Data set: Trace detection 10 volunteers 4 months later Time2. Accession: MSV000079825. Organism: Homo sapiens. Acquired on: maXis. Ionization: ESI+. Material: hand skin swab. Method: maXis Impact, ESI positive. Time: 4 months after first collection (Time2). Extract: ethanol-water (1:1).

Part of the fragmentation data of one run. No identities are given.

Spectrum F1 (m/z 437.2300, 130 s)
205.049: 9, 223.090: 12, 228.046: 9, 235.095: 17, 236.058: 9, 237.065: 9, 238.107: 12, 302.143: 9, 378.237: 10, 437.231: 100

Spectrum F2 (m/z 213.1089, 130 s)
121.063: 58, 125.984: 100, 139.040: 56, 143.996: 82, 171.147: 84, 190.099: 54, 191.060: 65, 195.037: 60, 195.101: 56, 201.053: 73

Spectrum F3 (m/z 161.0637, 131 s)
91.011: 10, 101.054: 10, 125.059: 16, 126.045: 10, 128.031: 11, 138.047: 18, 139.053: 28, 143.070: 37, 149.057: 10, 161.064: 100

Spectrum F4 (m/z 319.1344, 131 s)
183.071: 10, 198.148: 11, 201.111: 21, 205.083: 17, 206.059: 10, 238.044: 10, 263.087: 10, 298.192: 11, 302.172: 10, 319.137: 100

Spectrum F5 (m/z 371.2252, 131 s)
89.057: 60, 133.087: 73, 171.096: 54, 209.077: 52, 214.080: 41, 227.183: 84, 283.182: 40, 295.100: 39, 369.126: 58, 371.222: 100

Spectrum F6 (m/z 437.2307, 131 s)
201.126: 13, 206.084: 11, 231.079: 11, 237.108: 18, 251.135: 13, 294.106: 12, 355.077: 11, 414.179: 14, 435.156: 11, 437.235: 100

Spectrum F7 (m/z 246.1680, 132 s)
85.027: 21, 104.036: 7, 115.108: 7, 132.027: 36, 161.069: 7, 187.097: 20, 200.132: 11, 223.036: 7, 236.077: 7, 246.170: 100

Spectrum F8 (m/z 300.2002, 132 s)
89.061: 31, 133.084: 37, 161.066: 13, 221.114: 8, 257.247: 9, 268.077: 8, 273.115: 11, 280.769: 9, 283.175: 100, 284.181: 20

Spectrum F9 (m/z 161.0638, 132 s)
95.020: 8, 108.035: 8, 109.020: 8, 114.096: 8, 115.073: 13, 125.057: 14, 139.048: 13, 143.069: 31, 148.055: 13, 161.064: 100

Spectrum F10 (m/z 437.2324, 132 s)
191.066: 8, 195.093: 9, 223.145: 10, 237.111: 10, 239.018: 8, 250.110: 9, 282.054: 8, 397.195: 9, 399.842: 9, 437.236: 100

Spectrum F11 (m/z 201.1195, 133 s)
115.079: 28, 137.094: 34, 140.105: 86, 157.088: 28, 158.050: 27, 158.118: 100, 171.077: 28, 182.074: 28, 183.107: 52, 191.080: 28

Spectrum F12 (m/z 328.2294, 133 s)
89.057: 32, 95.059: 31, 133.086: 51, 181.084: 38, 221.146: 35, 269.137: 40, 280.166: 100, 281.170: 29, 283.180: 89, 326.171: 78

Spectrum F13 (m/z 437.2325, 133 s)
195.086: 13, 239.087: 8, 240.090: 7, 241.060: 7, 251.123: 7, 267.077: 7, 283.235: 7, 321.117: 7, 378.239: 9, 437.236: 100

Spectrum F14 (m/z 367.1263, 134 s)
184.107: 23, 195.091: 25, 209.075: 51, 264.099: 26, 277.094: 35, 288.109: 24, 316.133: 29, 321.121: 100, 322.130: 30, 365.146: 63

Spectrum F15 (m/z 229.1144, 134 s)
105.070: 66, 151.084: 57, 153.088: 56, 168.100: 49, 169.085: 100, 193.118: 42, 194.083: 56, 198.089: 36, 207.035: 38, 225.035: 39

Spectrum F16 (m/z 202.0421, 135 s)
95.083: 2, 123.080: 2, 139.075: 2, 140.108: 8, 158.115: 6, 159.119: 2, 167.071: 4, 175.032: 10, 176.036: 3, 202.043: 100

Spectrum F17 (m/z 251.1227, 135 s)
93.073: 9, 111.042: 13, 143.065: 9, 170.998: 9, 204.035: 10, 207.119: 9, 217.113: 19, 218.024: 10, 219.065: 9, 251.126: 100

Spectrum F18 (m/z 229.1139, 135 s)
105.069: 70, 150.089: 58, 168.101: 59, 169.086: 55, 194.081: 66, 194.117: 48, 195.088: 55, 199.074: 43, 211.134: 100, 214.139: 42

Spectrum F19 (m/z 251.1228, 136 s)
103.078: 8, 175.048: 9, 190.068: 13, 191.081: 12, 193.054: 8, 197.088: 8, 200.069: 9, 207.157: 8, 238.987: 8, 251.123: 100

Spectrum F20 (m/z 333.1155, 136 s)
137.060: 18, 149.054: 8, 167.071: 19, 182.114: 7, 214.141: 12, 268.073: 8, 284.093: 7, 313.164: 8, 331.150: 7, 333.116: 100

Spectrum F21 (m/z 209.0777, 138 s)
84.041: 29, 95.080: 27, 149.098: 29, 150.062: 28, 161.059: 29, 162.058: 30, 172.113: 33, 175.074: 32, 189.071: 31, 209.078: 100

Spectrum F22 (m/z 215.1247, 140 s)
125.058: 22, 132.038: 17, 174.048: 16, 179.041: 15, 181.083: 27, 192.052: 20, 197.089: 16, 198.151: 16, 203.061: 16, 215.126: 100

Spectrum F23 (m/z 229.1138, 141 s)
99.044: 61, 109.065: 41, 151.076: 54, 153.089: 54, 163.061: 40, 168.104: 100, 169.088: 63, 185.088: 39, 211.104: 74, 211.137: 67

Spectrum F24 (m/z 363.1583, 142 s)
116.009: 7, 122.099: 7, 149.035: 8, 167.068: 51, 260.072: 7, 283.092: 8, 305.156: 28, 332.112: 8, 361.163: 15, 363.162: 100

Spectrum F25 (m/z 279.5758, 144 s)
127.036: 58, 133.063: 44, 168.080: 44, 172.114: 44, 179.057: 44, 185.075: 83, 259.062: 85, 259.084: 49, 261.114: 100, 268.062: 69

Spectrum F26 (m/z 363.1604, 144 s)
149.120: 4, 233.141: 4, 270.113: 3, 305.156: 12, 306.160: 6, 327.177: 3, 346.212: 7, 347.187: 4, 347.216: 5, 363.162: 100

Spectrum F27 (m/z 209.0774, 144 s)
105.033: 14, 109.066: 12, 116.071: 11, 141.155: 11, 172.982: 13, 177.055: 11, 180.039: 11, 199.068: 13, 200.044: 11, 209.079: 100

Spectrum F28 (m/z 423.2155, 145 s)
154.042: 8, 181.106: 6, 241.145: 7, 246.998: 7, 293.110: 6, 395.151: 6, 404.667: 6, 407.218: 6, 421.174: 11, 423.219: 100

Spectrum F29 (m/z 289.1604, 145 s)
131.102: 15, 139.073: 17, 157.086: 15, 176.053: 23, 205.086: 17, 230.085: 15, 230.139: 34, 245.125: 17, 261.066: 19, 289.161: 100

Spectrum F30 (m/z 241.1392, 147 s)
99.041: 45, 123.080: 65, 129.091: 44, 143.111: 48, 152.071: 50, 169.088: 54, 197.127: 100, 201.002: 44, 225.120: 45, 231.052: 49

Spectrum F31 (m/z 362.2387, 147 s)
98.976: 5, 133.063: 5, 189.130: 5, 193.060: 4, 243.989: 4, 272.129: 5, 301.165: 4, 305.157: 5, 346.203: 8, 362.240: 100

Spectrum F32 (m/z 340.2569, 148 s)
85.040: 21, 102.054: 21, 139.049: 36, 151.080: 22, 177.113: 36, 209.163: 27, 213.086: 20, 227.173: 32, 322.249: 50, 340.257: 100

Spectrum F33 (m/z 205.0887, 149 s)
125.024: 4, 126.045: 4, 161.064: 11, 161.102: 5, 173.118: 4, 181.044: 4, 183.078: 13, 184.079: 4, 187.092: 5, 205.091: 100

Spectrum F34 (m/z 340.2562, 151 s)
114.088: 12, 181.043: 10, 181.068: 13, 209.165: 14, 210.158: 9, 227.172: 12, 322.250: 38, 323.256: 10, 338.120: 9, 340.261: 100

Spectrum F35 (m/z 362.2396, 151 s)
160.048: 2, 163.061: 2, 174.049: 2, 178.089: 2, 204.047: 2, 244.128: 2, 251.128: 2, 253.122: 2, 345.148: 4, 362.240: 100

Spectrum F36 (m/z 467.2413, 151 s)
203.098: 5, 209.078: 5, 251.084: 5, 268.110: 5, 279.124: 16, 281.140: 11, 283.153: 12, 284.152: 8, 465.198: 6, 467.246: 100

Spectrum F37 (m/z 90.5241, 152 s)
79.018: 43, 79.523: 57, 87.502: 48, 88.022: 100, 88.144: 16, 88.540: 25, 90.524: 84

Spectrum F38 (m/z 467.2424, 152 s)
267.152: 25, 269.129: 16, 279.117: 15, 280.128: 11, 281.138: 16, 283.108: 13, 283.152: 27, 452.232: 11, 465.197: 13, 467.243: 100

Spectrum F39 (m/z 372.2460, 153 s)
114.089: 42, 133.079: 19, 205.086: 15, 227.174: 54, 228.162: 21, 252.151: 14, 313.171: 28, 314.163: 15, 354.232: 19, 372.247: 100

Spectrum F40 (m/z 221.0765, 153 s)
125.115: 25, 145.055: 26, 149.935: 24, 156.037: 23, 175.116: 35, 185.094: 25, 191.016: 23, 207.123: 27, 210.072: 23, 221.079: 100

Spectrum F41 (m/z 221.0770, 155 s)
99.970: 20, 113.023: 19, 129.118: 18, 132.082: 19, 139.075: 20, 142.093: 18, 208.032: 22, 209.032: 20, 212.125: 21, 221.079: 100

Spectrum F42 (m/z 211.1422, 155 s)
83.085: 7, 98.974: 9, 113.069: 8, 164.099: 7, 182.079: 8, 193.092: 9, 193.128: 19, 195.091: 12, 203.124: 8, 211.143: 100

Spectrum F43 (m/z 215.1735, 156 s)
114.091: 100, 115.094: 9, 131.118: 17, 151.121: 5, 154.123: 5, 155.107: 12, 156.105: 6, 197.075: 7, 198.148: 7, 215.175: 47

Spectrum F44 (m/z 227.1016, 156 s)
128.073: 4, 161.068: 5, 166.123: 4, 183.079: 14, 184.984: 5, 189.045: 5, 205.091: 15, 207.058: 5, 219.095: 4, 227.104: 100

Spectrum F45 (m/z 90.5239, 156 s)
75.009: 39, 77.999: 32, 79.016: 75, 88.022: 100

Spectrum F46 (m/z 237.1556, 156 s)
95.084: 6, 108.091: 6, 171.110: 6, 175.092: 7, 184.042: 6, 208.093: 7, 216.150: 7, 219.101: 6, 220.999: 5, 237.158: 100

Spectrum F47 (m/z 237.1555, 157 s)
101.006: 4, 163.071: 6, 166.069: 5, 170.051: 5, 173.118: 5, 175.119: 4, 195.098: 4, 201.061: 5, 221.118: 4, 237.157: 100

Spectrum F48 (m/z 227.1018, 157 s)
123.081: 65, 127.107: 61, 153.086: 55, 169.091: 39, 180.071: 44, 181.125: 40, 184.999: 40, 193.080: 50, 205.094: 100, 210.153: 49

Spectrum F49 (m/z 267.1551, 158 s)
127.037: 13, 151.076: 13, 157.083: 14, 173.079: 14, 207.103: 14, 221.094: 14, 240.047: 14, 249.111: 37, 265.132: 15, 267.157: 100

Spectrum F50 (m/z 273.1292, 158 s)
109.107: 8, 114.093: 10, 154.122: 25, 170.060: 8, 172.132: 36, 197.096: 8, 215.136: 39, 256.189: 10, 260.075: 8, 273.131: 100

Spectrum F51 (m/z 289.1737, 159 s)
136.055: 24, 154.123: 100, 175.059: 24, 185.071: 27, 205.095: 24, 228.016: 24, 229.141: 36, 246.170: 99, 247.176: 36, 271.167: 31

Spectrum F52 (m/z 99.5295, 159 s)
78.999: 89, 88.000: 90, 88.022: 100, 93.900: 9

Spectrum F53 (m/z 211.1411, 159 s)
99.043: 20, 107.085: 20, 110.053: 20, 125.990: 34, 138.126: 19, 149.062: 41, 166.033: 21, 171.128: 19, 188.077: 23, 211.144: 100

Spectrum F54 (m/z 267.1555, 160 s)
128.071: 11, 131.082: 12, 187.077: 18, 204.072: 14, 220.107: 12, 226.090: 11, 249.110: 86, 249.156: 15, 250.117: 15, 267.155: 100

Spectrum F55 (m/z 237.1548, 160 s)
147.071: 15, 158.098: 15, 167.117: 16, 181.040: 15, 190.089: 15, 193.102: 17, 206.065: 16, 220.134: 14, 228.094: 18, 237.156: 100

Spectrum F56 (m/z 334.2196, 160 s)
117.092: 6, 167.070: 8, 201.076: 6, 215.127: 100, 216.131: 9, 217.134: 10, 295.107: 9, 307.101: 8, 332.202: 9, 334.222: 86

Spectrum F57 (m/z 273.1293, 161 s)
148.045: 13, 154.122: 18, 159.075: 12, 167.042: 13, 172.132: 34, 197.128: 13, 215.136: 27, 225.092: 12, 256.196: 17, 273.132: 100

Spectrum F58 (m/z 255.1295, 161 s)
83.023: 11, 100.078: 9, 133.060: 9, 168.072: 9, 190.082: 9, 194.060: 10, 195.099: 100, 211.138: 10, 243.057: 10, 255.128: 23

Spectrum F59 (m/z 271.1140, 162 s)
134.042: 4, 151.139: 4, 192.052: 5, 247.067: 4, 249.115: 5, 251.066: 7, 255.134: 4, 259.100: 5, 262.098: 4, 271.117: 100

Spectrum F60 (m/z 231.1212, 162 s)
99.047: 14, 100.111: 18, 111.077: 38, 139.078: 21, 157.086: 48, 162.055: 16, 175.096: 25, 213.110: 19, 223.090: 17, 231.123: 100

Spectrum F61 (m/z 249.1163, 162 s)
111.081: 10, 139.074: 8, 157.086: 23, 175.097: 9, 205.088: 9, 213.113: 37, 228.076: 7, 231.122: 38, 232.125: 11, 249.116: 100

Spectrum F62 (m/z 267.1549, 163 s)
144.057: 6, 161.095: 11, 187.079: 8, 199.071: 6, 231.052: 9, 249.077: 9, 249.112: 66, 249.146: 7, 250.115: 20, 267.155: 100

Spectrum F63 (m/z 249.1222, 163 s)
111.080: 31, 114.090: 20, 157.086: 76, 175.097: 29, 189.086: 30, 199.079: 21, 213.114: 100, 214.113: 26, 231.124: 90, 232.126: 20

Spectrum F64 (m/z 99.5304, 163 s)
82.015: 100, 89.000: 92, 97.951: 79

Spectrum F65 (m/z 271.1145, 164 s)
96.042: 7, 168.018: 7, 194.082: 7, 195.111: 7, 231.022: 11, 247.021: 10, 249.118: 7, 252.131: 7, 269.162: 9, 271.117: 100

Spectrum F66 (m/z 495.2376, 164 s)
211.071: 7, 267.152: 7, 271.109: 9, 323.108: 6, 323.147: 10, 323.183: 7, 324.143: 5, 437.234: 19, 438.248: 6, 495.240: 100

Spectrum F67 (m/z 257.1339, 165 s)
110.059: 10, 151.075: 10, 161.044: 11, 170.078: 10, 196.093: 10, 197.076: 18, 200.069: 10, 215.811: 11, 217.077: 14, 257.135: 100

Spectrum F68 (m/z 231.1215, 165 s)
95.084: 43, 142.060: 47, 162.053: 41, 173.060: 41, 194.090: 41, 213.047: 63, 213.118: 100, 214.112: 47, 223.090: 42, 231.119: 71

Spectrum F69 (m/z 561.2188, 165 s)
195.032: 8, 213.043: 37, 214.043: 4, 231.052: 30, 249.062: 10, 387.133: 100, 388.137: 10, 389.136: 5, 405.146: 2, 561.216: 2

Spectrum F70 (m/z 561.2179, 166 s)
195.031: 12, 213.043: 24, 214.046: 4, 231.054: 20, 232.056: 4, 249.065: 12, 387.132: 100, 388.135: 20, 405.145: 3, 547.330: 2

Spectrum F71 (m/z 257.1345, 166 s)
151.078: 14, 160.076: 16, 181.060: 15, 197.078: 49, 209.164: 16, 221.191: 17, 237.108: 15, 238.099: 20, 249.064: 19, 257.137: 100

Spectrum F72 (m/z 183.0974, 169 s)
133.058: 19, 140.044: 17, 141.955: 16, 150.062: 16, 151.069: 10, 155.071: 14, 158.065: 10, 165.087: 16, 173.084: 10, 183.099: 100

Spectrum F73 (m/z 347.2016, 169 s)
139.046: 5, 151.044: 5, 157.087: 11, 211.081: 6, 213.115: 6, 226.100: 5, 307.124: 5, 309.113: 11, 317.008: 6, 347.204: 100

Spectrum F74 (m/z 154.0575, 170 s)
93.029: 18, 107.030: 18, 107.079: 16, 114.047: 19, 125.052: 16, 127.037: 23, 129.044: 16, 134.049: 19, 140.053: 17, 154.059: 100

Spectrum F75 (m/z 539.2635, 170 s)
143.108: 9, 181.050: 9, 281.127: 7, 283.155: 9, 307.116: 8, 323.141: 7, 339.171: 6, 481.264: 14, 537.262: 8, 539.269: 100

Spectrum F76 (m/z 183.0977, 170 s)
98.024: 73, 122.038: 100, 125.060: 78, 127.082: 79, 150.062: 76, 153.063: 85, 155.069: 73, 160.068: 73, 160.086: 89, 179.047: 80

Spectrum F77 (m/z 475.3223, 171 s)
90.056: 6, 233.114: 4, 238.112: 7, 283.149: 4, 321.153: 4, 331.152: 4, 345.172: 5, 376.131: 4, 473.237: 5, 475.327: 100

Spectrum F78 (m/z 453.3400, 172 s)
209.166: 28, 210.172: 27, 222.172: 21, 228.158: 30, 266.083: 21, 322.247: 33, 347.676: 23, 435.335: 22, 451.244: 67, 453.340: 100

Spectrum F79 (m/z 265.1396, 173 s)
129.103: 11, 160.053: 10, 211.057: 11, 221.115: 9, 225.083: 10, 229.120: 11, 230.061: 10, 231.138: 10, 249.113: 39, 265.142: 100

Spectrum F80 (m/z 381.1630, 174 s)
121.038: 18, 207.061: 14, 301.148: 11, 363.155: 48, 364.170: 12, 365.192: 11, 379.130: 12, 379.168: 12, 379.216: 14, 381.164: 100

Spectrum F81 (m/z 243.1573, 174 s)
95.048: 83, 114.086: 52, 143.102: 100, 167.068: 69, 167.107: 54, 179.112: 75, 180.132: 50, 201.186: 47, 205.186: 60, 222.066: 53

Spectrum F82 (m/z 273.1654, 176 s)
87.080: 12, 100.050: 11, 126.043: 11, 184.077: 11, 184.142: 14, 209.127: 22, 255.162: 12, 263.120: 12, 267.103: 13, 273.166: 100

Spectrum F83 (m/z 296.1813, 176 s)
89.058: 44, 133.086: 68, 139.051: 100, 155.094: 57, 177.111: 34, 178.134: 27, 187.068: 28, 219.142: 29, 257.246: 35, 279.139: 68

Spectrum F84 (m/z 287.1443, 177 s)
95.052: 10, 100.080: 15, 119.088: 11, 151.036: 15, 217.121: 13, 224.138: 15, 253.149: 15, 264.070: 12, 285.133: 12, 287.145: 100

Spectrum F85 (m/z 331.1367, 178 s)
89.058: 17, 101.059: 26, 111.044: 39, 114.089: 22, 129.052: 27, 144.075: 25, 185.078: 42, 329.178: 18, 329.262: 18, 331.140: 100

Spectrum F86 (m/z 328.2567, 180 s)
89.059: 19, 114.091: 63, 131.116: 8, 144.075: 7, 166.090: 8, 188.104: 8, 227.175: 17, 228.177: 7, 244.198: 9, 328.259: 100

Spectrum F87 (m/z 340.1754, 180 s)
89.058: 9, 102.067: 3, 111.084: 4, 114.088: 5, 144.067: 3, 177.113: 8, 181.049: 4, 199.122: 3, 338.166: 7, 340.178: 100

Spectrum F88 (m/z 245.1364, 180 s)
111.084: 32, 114.973: 31, 125.092: 42, 144.067: 32, 171.099: 32, 185.072: 42, 203.033: 37, 212.151: 33, 232.112: 32, 245.135: 100

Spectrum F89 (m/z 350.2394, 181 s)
89.058: 9, 111.045: 5, 114.090: 6, 133.086: 9, 185.077: 7, 203.090: 5, 229.141: 27, 331.139: 11, 348.242: 5, 350.241: 100

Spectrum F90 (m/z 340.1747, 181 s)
89.059: 12, 102.067: 12, 114.087: 9, 133.088: 18, 139.071: 11, 177.113: 21, 181.050: 9, 279.122: 11, 323.163: 8, 340.176: 100

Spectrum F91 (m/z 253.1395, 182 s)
105.073: 5, 111.051: 4, 135.116: 4, 144.089: 4, 189.138: 4, 192.124: 4, 194.135: 4, 207.098: 6, 235.136: 12, 253.140: 100

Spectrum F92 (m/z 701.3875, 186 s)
181.049: 11, 309.156: 14, 368.168: 10, 436.253: 12, 437.154: 10, 477.172: 10, 570.343: 10, 593.201: 13, 699.354: 18, 701.393: 100

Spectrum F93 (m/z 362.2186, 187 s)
89.059: 96, 124.079: 43, 133.085: 100, 155.098: 64, 177.110: 61, 199.121: 47, 221.138: 37, 265.163: 40, 303.113: 36, 362.216: 75

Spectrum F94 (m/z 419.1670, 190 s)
89.057: 37, 167.072: 52, 173.059: 48, 205.085: 100, 206.086: 41, 217.087: 65, 265.105: 50, 331.116: 51, 383.145: 59, 401.162: 34

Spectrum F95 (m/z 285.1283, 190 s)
114.096: 16, 153.049: 18, 169.990: 18, 181.060: 22, 183.109: 16, 190.135: 16, 221.097: 16, 227.054: 24, 245.065: 24, 285.130: 100

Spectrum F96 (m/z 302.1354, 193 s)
114.085: 15, 125.096: 37, 171.100: 16, 189.108: 17, 208.083: 69, 217.089: 100, 227.058: 46, 228.062: 22, 245.067: 71, 263.080: 17

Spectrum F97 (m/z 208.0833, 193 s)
97.102: 76, 118.039: 20, 125.095: 53, 171.035: 23, 177.055: 31, 186.073: 19, 189.113: 29, 191.102: 27, 203.094: 21, 208.084: 100

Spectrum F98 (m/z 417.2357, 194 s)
89.059: 43, 133.084: 55, 144.077: 47, 161.127: 48, 166.086: 78, 227.061: 55, 235.092: 40, 245.067: 100, 324.109: 44, 415.165: 78

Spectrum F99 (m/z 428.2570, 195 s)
89.058: 64, 124.080: 28, 133.084: 100, 134.091: 25, 146.093: 18, 155.099: 27, 177.112: 76, 221.135: 42, 243.151: 34, 426.299: 17

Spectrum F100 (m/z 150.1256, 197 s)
93.891: 3, 94.076: 4, 106.052: 3, 116.971: 3, 127.035: 3, 132.000: 5, 134.101: 3, 135.105: 11, 140.032: 4, 150.127: 100
